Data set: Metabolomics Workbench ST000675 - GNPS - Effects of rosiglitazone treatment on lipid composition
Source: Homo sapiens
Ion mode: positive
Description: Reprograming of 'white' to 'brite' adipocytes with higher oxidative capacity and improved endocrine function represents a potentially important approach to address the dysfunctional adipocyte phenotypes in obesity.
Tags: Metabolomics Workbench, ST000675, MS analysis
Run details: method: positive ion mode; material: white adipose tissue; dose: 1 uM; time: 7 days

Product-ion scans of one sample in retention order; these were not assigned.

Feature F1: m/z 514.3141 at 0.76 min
83.0890(2) 100.1131(23) 119.0875(8) 133.0669(1) 135.0848(3) 245.0414(1) 281.1362(4) 319.0940(1) 358.1273(3) 379.1115(1) 415.2131(15) 438.1839(1) 453.1625(1) 454.1629(6) 514.3142(100)

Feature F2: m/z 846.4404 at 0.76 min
119.0866(10) 135.0809(3) 281.1387(6) 295.1170(1) 397.2001(1) 415.2117(100) 432.2380(23) 846.4382(12)

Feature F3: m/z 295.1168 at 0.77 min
81.0395(7) 99.0442(5) 105.0719(22) 133.0654(100) 151.0775(3) 161.0980(13) 222.1201(12) 222.1316(4) 235.1673(18) 277.2153(70) 295.1149(55)

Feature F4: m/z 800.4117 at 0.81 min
119.0873(11) 135.0819(4) 147.0681(1) 281.1420(7) 295.1183(2) 313.1214(11) 369.1805(50) 386.2105(23) 386.2388(1) 397.2087(1) 415.2107(100) 432.2404(34) 432.2733(2) 437.2084(2) 680.2086(1) 800.4012(22)

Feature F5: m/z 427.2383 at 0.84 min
59.0648(20) 104.9949(1) 119.0893(1) 159.0770(1) 427.2350(100)

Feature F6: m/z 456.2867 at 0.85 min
59.0643(62) 88.1146(100) 119.0838(15) 156.1542(11) 263.1332(7)

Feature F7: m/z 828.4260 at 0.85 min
119.0860(19) 135.0824(2) 147.0612(1) 159.1197(2) 263.1193(10) 263.1323(23) 281.1378(2) 397.2009(88) 413.1840(4) 414.1974(4) 414.2316(100) 415.2082(86) 432.2358(46) 437.1841(2) 437.1930(6) 438.1904(10) 460.2496(8) 460.2793(8) 766.2717(5) 828.4200(41)

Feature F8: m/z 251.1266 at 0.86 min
79.0566(8) 105.0668(18) 121.0281(3) 133.0671(100) 149.0247(67) 149.0580(11) 167.0528(8) 177.0581(8) 233.1238(14)

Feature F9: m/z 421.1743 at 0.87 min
132.1338(62) 144.9290(32) 153.0738(100) 287.1419(46)

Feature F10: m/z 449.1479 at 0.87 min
57.0744(2) 83.0514(3) 147.1181(2) 163.0150(3) 175.0170(2) 227.0546(1) 239.0507(2) 254.9855(2) 260.9974(9) 337.0264(46) 343.0132(2) 391.8179(4) 393.0889(84) 449.1473(100)

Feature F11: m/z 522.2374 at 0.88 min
260.9931(6) 337.0239(11) 393.0862(42) 449.1480(100) 466.1721(2) 505.2126(8) 522.2361(18)

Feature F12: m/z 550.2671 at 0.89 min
105.0728(1) 260.9942(2) 265.1030(2) 337.0170(3) 385.1682(2) 393.0858(10) 437.1929(1) 449.1493(30) 477.1760(1) 494.2043(22) 494.2356(1) 505.2193(7) 533.1959(2) 550.2698(100)

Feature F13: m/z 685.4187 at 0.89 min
140.1446(7) 289.2274(100) 430.0943(3) 437.1780(1) 569.1158(2) 625.1697(2) 685.4205(10)

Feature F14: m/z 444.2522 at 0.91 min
59.0671(6) 102.1255(3) 102.1332(2) 108.0943(1) 119.0906(13) 133.0648(3) 175.0075(2) 235.1462(2) 253.1643(1) 287.0681(4) 343.1292(22) 343.1454(13) 399.1947(22) 427.2115(18) 444.2520(100)

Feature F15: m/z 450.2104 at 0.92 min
91.0591(2) 119.0867(29) 135.0789(6) 147.1204(2) 165.0411(1) 175.0137(7) 244.9941(2) 260.9897(6) 261.0036(1) 261.9879(1) 337.0189(9) 338.0279(15) 349.0848(2) 349.1046(5) 377.0936(3) 393.0883(9) 394.0867(40) 405.1466(3) 405.1633(11) 405.1823(3) 433.1292(3) 433.1745(100) 450.2106(42)

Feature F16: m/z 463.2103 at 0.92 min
59.0618(3) 59.0670(6) 120.0911(3) 135.0773(4) 144.9322(4) 342.0090(2) 342.0286(4) 365.1414(5) 381.1140(55) 418.2171(7) 421.1752(10) 422.1758(7) 422.1960(7) 463.2167(100)

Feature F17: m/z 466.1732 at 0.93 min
133.0660(6) 337.0245(31) 393.0869(100) 393.1147(6) 449.1551(84) 466.1753(24)

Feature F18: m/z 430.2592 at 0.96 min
59.0644(3) 88.1139(82) 103.0527(1) 105.0807(2) 115.0788(5) 119.0871(10) 133.0650(57) 151.0734(3) 156.0896(6) 199.1094(1) 251.1274(49) 279.1190(10) 340.1420(1) 385.2004(11) 395.1794(8) 413.1895(19) 413.2114(7) 430.2568(100)

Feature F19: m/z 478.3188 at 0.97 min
119.0868(8) 281.0626(1) 371.1085(4) 433.1744(17) 434.2575(7) 437.1829(6) 437.2124(1) 461.1722(3) 461.2206(2) 478.3171(100)

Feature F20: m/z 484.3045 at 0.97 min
88.1135(31) 89.0613(7) 100.1185(1) 100.1245(3) 133.0628(4) 133.0856(9) 327.2017(3) 397.2153(5) 467.3623(6) 478.2878(2) 484.3073(100)

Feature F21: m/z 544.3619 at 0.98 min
88.1140(17) 133.0587(1) 135.0819(1) 232.1180(1) 261.1108(1) 423.9996(2) 437.1961(1) 438.1971(2) 471.1222(6) 481.9990(1) 508.2022(2) 527.1689(1) 527.1940(3) 544.3607(100)

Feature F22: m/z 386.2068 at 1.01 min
57.0717(4) 74.0988(25) 119.0521(1) 119.0850(5) 133.0651(10) 134.0726(1) 135.0828(1) 143.0913(2) 145.0998(4) 157.1036(6) 158.1144(1) 159.0815(11) 159.1080(4) 159.1194(3) 171.1091(2) 173.0943(6) 173.1371(10) 175.1149(2) 185.1370(1) 187.1138(5) 201.1279(12) 215.1438(31) 219.0948(2) 219.1369(10) 257.0510(5) 313.1187(100) 341.0868(6) 351.1983(6) 369.1862(44) 386.2058(39)

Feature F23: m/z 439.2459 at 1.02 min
111.0509(12) 119.0891(100) 133.0612(33) 261.1100(55)

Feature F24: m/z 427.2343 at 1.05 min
59.0621(5) 59.0688(4) 100.1151(1) 115.0846(1) 115.1248(1) 119.0858(1) 322.9651(2) 427.2391(100)

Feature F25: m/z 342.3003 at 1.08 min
67.0551(4) 88.1136(4) 98.9751(4) 133.0650(5) 167.0867(4) 175.1087(2) 282.0403(5) 293.2086(30) 293.2387(2) 301.0752(7) 301.1449(100) 307.1447(2) 307.2684(12) 325.1653(10) 342.2999(16)

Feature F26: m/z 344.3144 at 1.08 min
98.9845(10) 135.0435(3) 152.0593(5) 153.0676(1) 159.1163(1) 161.0978(2) 163.0757(2) 168.0576(2) 174.9928(11) 215.0240(7) 222.1898(1) 233.0406(8) 250.9993(8) 251.0450(4) 277.2150(2) 295.2227(3) 295.2320(5) 309.2508(1) 326.0388(3) 327.0051(25) 327.0778(100) 327.1971(6) 327.3028(1) 344.3185(12)

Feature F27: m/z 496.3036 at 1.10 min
83.0882(4) 100.1127(42) 263.1195(4) 263.1367(2) 397.2030(44) 438.1861(13) 496.3101(100)

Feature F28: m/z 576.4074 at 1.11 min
119.0895(1) 149.0219(4) 177.1109(3) 205.0893(2) 206.0870(4) 277.2084(5) 279.1665(7) 321.2336(1) 387.2885(3) 516.1407(3) 541.1474(5) 541.3854(8) 559.2158(2) 559.3793(25) 559.4111(2) 576.4101(100)

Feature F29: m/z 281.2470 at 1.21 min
55.0545(15) 91.0536(7) 98.9753(100) 100.9698(28) 100.9758(14) 121.0286(8) 123.1189(15) 135.0814(24) 150.0278(81) 151.0278(42) 161.0924(26) 236.9647(42) 239.1478(32) 245.2220(54) 263.1809(56) 263.2359(90)

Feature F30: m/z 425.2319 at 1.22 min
133.0642(100) 135.0814(12) 215.0278(30) 233.1089(78)

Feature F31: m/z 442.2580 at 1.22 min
88.1194(3) 102.1330(7) 105.0671(13) 119.0854(4) 133.0631(2) 199.1095(7) 263.1245(43) 382.0135(3) 397.1908(32) 397.2082(57) 425.2940(15) 442.2584(100)

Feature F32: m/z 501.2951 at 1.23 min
59.0637(18) 276.9163(3) 419.1805(8) 501.2917(100)

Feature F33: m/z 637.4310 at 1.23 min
59.0677(1) 89.0626(2) 95.0892(1) 133.0875(5) 177.1059(2) 239.1489(5) 283.1788(3) 309.2753(24) 309.2891(11) 331.1669(10) 405.1619(2) 419.2339(5) 487.8065(8) 495.2020(2) 575.2456(6) 611.3895(26) 619.8986(29) 619.9193(20) 620.4049(4) 637.4247(100)

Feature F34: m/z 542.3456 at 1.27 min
55.0596(2) 88.1123(9) 88.1255(2) 99.0438(2) 100.1175(5) 119.0871(1) 133.0665(5) 167.1422(1) 233.1132(4) 249.1151(17) 309.1682(7) 371.2315(15) 483.2300(4) 483.2527(7) 525.1635(3) 525.3722(12) 525.4269(9) 542.3417(100)

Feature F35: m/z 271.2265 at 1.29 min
69.0719(42) 123.0823(42) 253.1936(100) 253.2127(20)

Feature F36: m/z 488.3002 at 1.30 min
74.0951(1) 74.1035(2) 99.0424(2) 100.1199(2) 119.0842(27) 133.0636(34) 135.0809(8) 141.0933(3) 151.0764(3) 159.1155(1) 209.1177(3) 231.1022(12) 233.1180(8) 249.1118(53) 281.1302(2) 291.1471(9) 291.1705(1) 309.1756(8) 383.9866(3) 397.1896(4) 397.2178(4) 415.2086(39) 425.2193(2) 470.3264(2) 471.2691(44) 471.2890(18) 488.2988(100)

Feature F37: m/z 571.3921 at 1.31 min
133.0914(10) 232.1294(9) 309.2812(26) 366.2646(3) 511.2578(6) 545.3607(23) 553.8591(20) 553.8823(28) 571.3840(100)

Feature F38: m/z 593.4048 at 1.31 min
89.0618(2) 111.0423(2) 121.1025(1) 133.0669(6) 133.0839(11) 137.0613(2) 177.1157(3) 195.1270(5) 279.1223(2) 283.1703(1) 309.2816(42) 331.1717(1) 375.2106(1) 394.1086(3) 414.2101(8) 451.1281(3) 451.1692(6) 523.3324(4) 548.2715(10) 567.3716(20) 567.3899(12) 575.8850(42) 576.2657(3) 584.9056(9) 593.4064(100)

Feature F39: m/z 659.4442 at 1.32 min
133.0885(7) 177.1144(3) 239.1440(4) 309.2818(20) 633.4103(12) 641.9114(8) 641.9377(25) 659.4373(100)

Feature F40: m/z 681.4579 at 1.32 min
89.0614(5) 89.0661(3) 133.0839(4) 199.0950(5) 251.1686(5) 251.1832(12) 283.2558(6) 283.2712(4) 309.2811(10) 419.2247(7) 538.2157(10) 623.2888(5) 623.3113(72) 655.4314(48) 663.9341(30) 663.9547(16) 664.4395(8) 672.9452(6) 681.4597(100)
